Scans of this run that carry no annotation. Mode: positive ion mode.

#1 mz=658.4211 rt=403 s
mz,intensity
89.059,61
103.071,29
133.086,49
137.057,38
145.122,36
167.107,28
173.117,39
195.103,35
237.114,61
309.172,59
317.205,30
339.189,89
365.140,70
369.192,30
409.139,34
419.185,30
455.230,28
656.404,32
658.420,999

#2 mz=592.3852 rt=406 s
mz,intensity
89.059,21
103.075,38
105.071,21
133.087,28
147.101,25
365.203,17
589.374,28
592.381,999

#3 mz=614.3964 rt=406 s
mz,intensity
89.060,51
177.111,48
251.126,27
255.119,24
295.118,25
317.213,50
351.188,18
371.157,21
611.334,23
611.395,34
612.364,28
614.393,999

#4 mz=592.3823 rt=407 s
mz,intensity
87.061,17
89.059,58
105.069,28
123.040,31
133.088,49
177.113,26
293.140,22
355.204,21
589.322,25
592.380,999

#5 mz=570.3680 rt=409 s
mz,intensity
85.067,19
89.058,32
103.078,19
105.068,20
123.040,21
129.093,18
133.088,26
147.097,20
177.109,27
195.098,18
209.076,25
339.131,20
339.194,21
369.198,17
567.359,17
570.366,999

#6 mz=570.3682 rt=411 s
mz,intensity
123.042,31
135.081,26
137.061,51
179.105,25
181.084,26
225.077,25
295.162,26
309.169,25
340.182,23
367.196,24
567.352,34
570.366,999

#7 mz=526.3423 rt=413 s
mz,intensity
89.059,74
103.074,49
123.042,72
237.107,42
523.315,33
523.826,35
526.339,999

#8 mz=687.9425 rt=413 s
mz,intensity
89.061,54
101.059,41
103.076,42
123.042,56
133.084,81
297.133,35
357.190,31
377.169,32
685.427,39
686.368,38
687.939,999

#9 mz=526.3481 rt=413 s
mz,intensity
89.058,33
103.076,56
105.070,38
123.045,56
137.058,31
159.137,32
169.083,30
179.107,32
181.082,61
207.103,34
223.095,32
239.127,30
523.331,38
524.337,31
526.347,999

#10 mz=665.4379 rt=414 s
mz,intensity
89.062,22
123.082,28
133.087,24
137.062,21
235.093,21
265.105,19
351.150,27
662.414,24
663.436,27
665.434,999

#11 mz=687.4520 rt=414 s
mz,intensity
123.043,65
133.087,27
159.146,35
177.089,25
197.088,25
371.167,42
687.445,999

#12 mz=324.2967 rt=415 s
mz,intensity
82.065,38
93.071,33
211.067,23
235.142,23
252.275,111
253.278,25
264.275,999
265.277,205
282.285,32

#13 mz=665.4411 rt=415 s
mz,intensity
87.045,19
101.096,21
123.045,31
159.139,22
251.130,27
295.153,20
364.292,30
371.172,20
383.205,22
661.905,20
663.348,24
663.447,25
665.443,999

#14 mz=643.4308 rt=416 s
mz,intensity
89.062,49
103.075,20
123.040,24
133.088,59
145.125,30
153.056,21
177.116,21
311.155,20
367.206,22
640.417,25
640.919,26
641.335,20
641.389,20
643.427,999

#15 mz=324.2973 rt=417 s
mz,intensity
82.066,60
252.276,119
264.274,999
265.278,175

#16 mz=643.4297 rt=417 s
mz,intensity
87.084,19
89.062,25
123.043,20
129.097,18
147.105,22
159.141,38
197.083,18
253.112,18
255.129,22
327.144,19
561.408,77
562.409,30
622.397,18
640.418,20
643.428,999

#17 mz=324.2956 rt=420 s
mz,intensity
82.066,35
96.082,23
252.274,107
253.276,25
264.273,999
265.277,202
282.284,27

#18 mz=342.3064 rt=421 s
mz,intensity
82.066,37
252.273,113
253.276,23
264.273,999
265.277,210
266.280,22
282.284,34

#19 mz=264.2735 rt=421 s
mz,intensity
79.053,31
82.066,127
83.070,18
91.055,15
93.071,16
94.067,26
95.051,15
95.073,57
96.082,60
107.088,16
135.121,17
264.274,999

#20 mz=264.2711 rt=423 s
mz,intensity
79.057,42
81.073,46
82.066,131
93.071,52
95.089,58
96.085,61
97.103,38
264.271,999

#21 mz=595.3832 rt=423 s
mz,intensity
103.073,12
133.083,11
181.084,20
193.087,14
209.076,12
216.099,15
237.108,14
243.123,16
245.104,11
251.122,31
279.098,12
293.178,12
351.178,13
364.280,36
365.287,17
423.243,13
504.333,11
592.373,20
592.704,23
593.040,47
593.379,23
595.382,999

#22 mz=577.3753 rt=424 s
mz,intensity
133.083,52
147.099,30
177.112,22
181.084,26
211.097,26
308.217,27
345.240,29
474.179,22
574.366,30
575.303,23
575.367,35
575.417,33
577.375,999

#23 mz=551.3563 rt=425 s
mz,intensity
133.086,10
137.060,12
156.075,10
171.067,9
191.104,10
199.095,18
205.042,11
237.108,10
265.093,11
425.216,16
465.239,21
548.352,21
548.664,12
548.853,12
549.011,14
549.348,11
551.356,999

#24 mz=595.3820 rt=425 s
mz,intensity
123.039,18
159.137,16
179.105,17
237.111,44
243.120,21
251.123,22
311.145,18
351.174,21
593.037,30
593.370,24
595.383,999

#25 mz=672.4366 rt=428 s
mz,intensity
133.089,70
145.122,33
147.101,39
153.053,30
181.086,40
195.101,32
283.102,32
351.178,32
385.177,46
397.185,39
670.747,53
672.434,999

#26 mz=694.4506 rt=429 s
mz,intensity
89.060,53
159.137,48
179.106,46
205.088,43
239.108,42
268.145,40
363.180,49
385.179,50
694.452,999

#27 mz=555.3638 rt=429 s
mz,intensity
123.043,57
133.089,46
137.056,41
179.106,30
237.115,37
251.125,32
295.149,36
367.216,30
385.162,36
552.257,31
552.354,128
553.323,50
555.359,999

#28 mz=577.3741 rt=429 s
mz,intensity
89.058,99
133.088,43
279.119,51
345.230,59
575.415,166
577.374,999

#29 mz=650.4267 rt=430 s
mz,intensity
87.044,44
89.058,86
123.039,47
133.086,73
139.076,36
147.102,53
197.079,57
237.109,43
295.154,49
307.146,39
367.170,44
647.428,43
650.421,999

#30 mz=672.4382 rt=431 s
mz,intensity
80.947,45
123.041,31
293.135,34
323.152,41
353.154,36
355.215,41
672.433,999

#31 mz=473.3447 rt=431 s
mz,intensity
99.047,32
123.040,40
139.072,34
197.074,31
473.346,999

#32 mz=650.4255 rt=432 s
mz,intensity
123.042,66
181.085,53
311.148,35
650.425,999

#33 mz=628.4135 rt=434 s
mz,intensity
80.950,32
89.058,43
123.042,59
133.085,51
147.101,61
159.137,41
181.083,32
211.095,34
293.147,34
315.185,34
628.411,999

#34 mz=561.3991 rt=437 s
mz,intensity
133.089,43
165.052,40
223.094,46
343.223,40
381.206,52
513.258,201
514.263,42
541.261,76
561.398,999

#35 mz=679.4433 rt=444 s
mz,intensity
137.059,86
229.162,49
321.164,46
343.226,67
395.211,46
425.770,56
549.321,60
677.359,61
677.434,74
677.469,81
679.443,999

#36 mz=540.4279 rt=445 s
mz,intensity
80.947,49
102.092,67
103.078,34
123.041,41
123.116,140
137.056,55
147.102,35
165.050,35
165.090,61
193.082,40
251.089,43
283.264,221
284.266,59
300.288,44
340.323,999
341.322,158
342.330,41
366.341,43
391.220,31
537.245,36
538.676,46
540.427,273

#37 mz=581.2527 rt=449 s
mz,intensity
165.051,38
171.100,40
217.158,35
235.133,39
279.161,33
309.130,33
351.181,48
578.308,38
578.431,33
578.815,37
579.388,200
581.253,999

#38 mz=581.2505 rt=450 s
mz,intensity
87.081,44
223.099,37
237.106,35
281.136,39
291.156,31
327.146,34
523.348,34
579.375,111
581.251,999

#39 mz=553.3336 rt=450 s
mz,intensity
163.074,38
181.085,40
193.085,65
203.105,37
235.134,40
237.109,47
285.176,41
317.203,48
441.208,79
550.342,50
550.631,46
551.358,52
553.334,999

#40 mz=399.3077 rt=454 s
mz,intensity
107.088,46
137.054,39
139.075,56
209.084,123
224.067,40
237.110,57
343.226,72
399.309,999

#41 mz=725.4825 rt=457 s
mz,intensity
123.042,66
157.090,53
181.083,51
455.150,67
723.497,61
725.484,999

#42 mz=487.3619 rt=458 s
mz,intensity
123.043,47
123.080,41
197.077,42
223.093,34
374.305,36
485.112,117
487.359,999

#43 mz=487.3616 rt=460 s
mz,intensity
80.945,46
123.042,104
181.087,52
209.080,83
223.096,54
485.116,219
487.360,999

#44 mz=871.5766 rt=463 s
mz,intensity
871.479,72
871.577,999

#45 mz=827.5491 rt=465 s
mz,intensity
197.080,39
253.104,47
825.455,54
825.524,38
827.547,999

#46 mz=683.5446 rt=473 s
mz,intensity
123.040,106
181.089,70
235.129,76
255.119,78
323.152,53
351.180,92
353.226,83
353.268,999
354.270,184
367.163,62
381.196,60
681.337,75

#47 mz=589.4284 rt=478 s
mz,intensity
97.064,31
123.042,95
137.059,44
181.085,36
197.074,36
209.081,45
221.118,41
247.090,29
271.107,53
399.201,29
589.430,999

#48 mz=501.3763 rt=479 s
mz,intensity
111.079,23
121.062,29
123.039,35
123.080,26
137.057,25
181.082,34
195.101,37
209.080,43
235.129,26
237.110,56
293.176,24
309.170,29
498.326,31
501.376,999

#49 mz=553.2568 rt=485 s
mz,intensity
113.059,37
119.083,34
137.057,61
193.084,42
209.083,33
295.154,57
419.180,66
550.627,53
551.633,45
553.257,999

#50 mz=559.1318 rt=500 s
mz,intensity
123.041,79
181.084,82
197.079,37
209.084,52
223.062,37
223.093,50
237.112,42
249.109,40
253.106,43
313.175,39
356.068,43
357.064,64
556.372,75
556.856,38
559.131,999

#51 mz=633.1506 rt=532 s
mz,intensity
121.064,40
195.096,32
197.078,51
209.071,34
235.130,47
279.122,36
287.015,29
295.145,33
309.166,31
311.144,55
357.073,40
379.168,31
501.262,29
631.337,35
631.417,34
633.151,999

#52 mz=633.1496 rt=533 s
mz,intensity
123.042,69
181.085,90
197.077,30
209.088,32
223.060,40
225.049,33
265.106,38
283.120,37
285.016,55
299.060,26
335.155,25
355.068,23
358.068,39
631.329,32
631.405,25
631.455,25
633.147,999

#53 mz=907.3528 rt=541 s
mz,intensity
137.058,29
319.117,26
327.141,30
341.168,40
357.150,35
369.190,29
907.349,999

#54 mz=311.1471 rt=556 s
mz,intensity
71.085,372
83.087,737
93.069,287
95.084,503
97.066,858
97.104,280
102.089,436
114.092,542
121.059,294
123.042,631
135.115,283
137.060,347
179.066,570
181.085,942
218.867,542
221.117,500
237.106,659
251.124,999
253.141,358
309.129,662
309.169,308
311.144,539

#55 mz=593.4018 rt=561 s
mz,intensity
109.102,78
123.040,80
179.065,71
181.084,98
193.086,98
195.101,83
197.077,107
211.095,122
237.111,134
251.125,114
253.107,97
283.110,73
293.137,110
295.156,74
309.139,111
310.311,112
323.147,94
335.221,65
481.277,92
591.343,72
591.452,92
593.402,999

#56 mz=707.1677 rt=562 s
mz,intensity
123.041,66
123.082,31
137.059,22
195.102,27
225.112,28
265.104,22
295.150,23
299.061,28
311.144,37
323.164,24
327.142,26
339.174,25
351.180,38
355.071,29
356.074,27
357.066,30
365.199,24
399.204,26
471.237,25
705.403,26
705.456,34
707.168,999

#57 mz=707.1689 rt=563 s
mz,intensity
123.040,25
181.083,13
195.099,13
197.079,19
209.079,18
213.111,12
223.064,20
225.060,22
237.114,25
255.119,18
295.114,20
295.150,13
299.075,13
301.058,16
311.146,15
329.159,13
341.151,20
355.073,29
357.070,37
705.368,26
705.492,12
707.168,999

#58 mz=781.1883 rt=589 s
mz,intensity
123.041,35
197.081,23
209.078,16
223.095,18
235.130,18
237.109,19
239.094,19
251.122,16
255.119,16
281.051,18
285.013,17
301.062,17
355.069,52
356.071,37
357.071,37
367.175,24
369.193,16
373.101,16
423.236,16
437.208,23
779.559,20
781.185,999

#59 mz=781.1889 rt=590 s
mz,intensity
123.040,25
137.057,26
181.084,25
195.097,28
237.112,28
267.124,18
293.134,17
295.153,21
299.063,27
300.057,19
311.145,19
323.146,20
347.181,17
351.182,17
355.068,34
356.069,30
357.073,27
359.023,22
361.027,20
383.164,20
421.230,17
781.188,999

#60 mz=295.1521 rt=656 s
mz,intensity
90.977,89
107.084,36
123.039,159
137.058,51
137.093,28
158.189,27
165.089,58
179.068,999
180.072,96
183.064,31
195.100,272
207.072,28
223.094,26
235.096,176
235.128,63
236.100,37
237.110,836
238.114,120
293.136,150
293.178,66
295.154,159

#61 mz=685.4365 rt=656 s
mz,intensity
123.042,27
137.057,16
165.055,13
179.069,21
181.084,26
193.082,16
197.079,24
209.078,19
226.954,17
237.110,33
251.128,16
267.118,13
295.150,24
323.146,13
325.163,21
329.152,13
367.175,18
369.189,13
383.201,18
683.360,13
683.444,17
685.436,999

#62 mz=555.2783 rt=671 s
mz,intensity
123.041,999
125.021,247
158.966,299
177.086,294
181.084,507
193.084,571
195.098,729
197.078,550
209.081,448
223.092,321
235.129,307
237.110,862
251.128,333
255.124,250
291.157,256
295.153,522
309.173,262
311.148,271
325.160,244
552.643,407
553.294,393
555.272,339

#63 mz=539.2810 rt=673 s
mz,intensity
123.042,79
179.104,34
181.082,71
195.100,44
209.080,42
221.113,34
223.095,53
235.131,49
237.111,113
251.124,35
281.294,160
282.279,999
283.283,181
293.135,38
293.174,35
295.116,41
295.152,86
299.307,209
300.307,52
353.193,55
537.293,46
537.535,37

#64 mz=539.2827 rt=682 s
mz,intensity
123.041,120
179.070,80
181.084,131
193.084,69
195.100,80
209.079,102
223.096,86
237.110,198
251.125,127
281.296,141
282.280,999
283.285,189
293.139,67
295.152,151
299.306,207
311.146,49
337.164,49
351.184,80
353.190,72
537.275,55
537.310,105
539.286,97

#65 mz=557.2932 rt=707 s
mz,intensity
90.977,485
123.042,717
132.986,273
137.057,366
158.964,324
177.088,271
181.084,508
193.082,281
195.098,609
197.078,598
209.080,428
223.093,334
226.951,438
235.132,291
237.109,999
251.125,457
253.100,311
253.142,348
267.121,327
295.156,470
311.146,420
555.284,340

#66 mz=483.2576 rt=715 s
mz,intensity
123.041,480
137.056,166
177.090,257
179.068,341
181.085,287
193.083,206
195.099,297
209.079,271
223.093,252
235.129,291
237.111,999
251.090,160
251.127,235
253.140,151
293.136,288
295.151,535
309.171,229
349.164,135
351.178,205
353.190,144
481.272,244
483.254,263

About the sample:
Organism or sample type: Ceratotherium simum simum
Mass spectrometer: maXis
Preparation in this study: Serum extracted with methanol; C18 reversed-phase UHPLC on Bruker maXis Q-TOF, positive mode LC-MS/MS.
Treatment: digested
Extract: methanol
Material: serum
Dataset: SD Zoo - Rhino serum - 2020
Tags: Rhino, serum metabolome
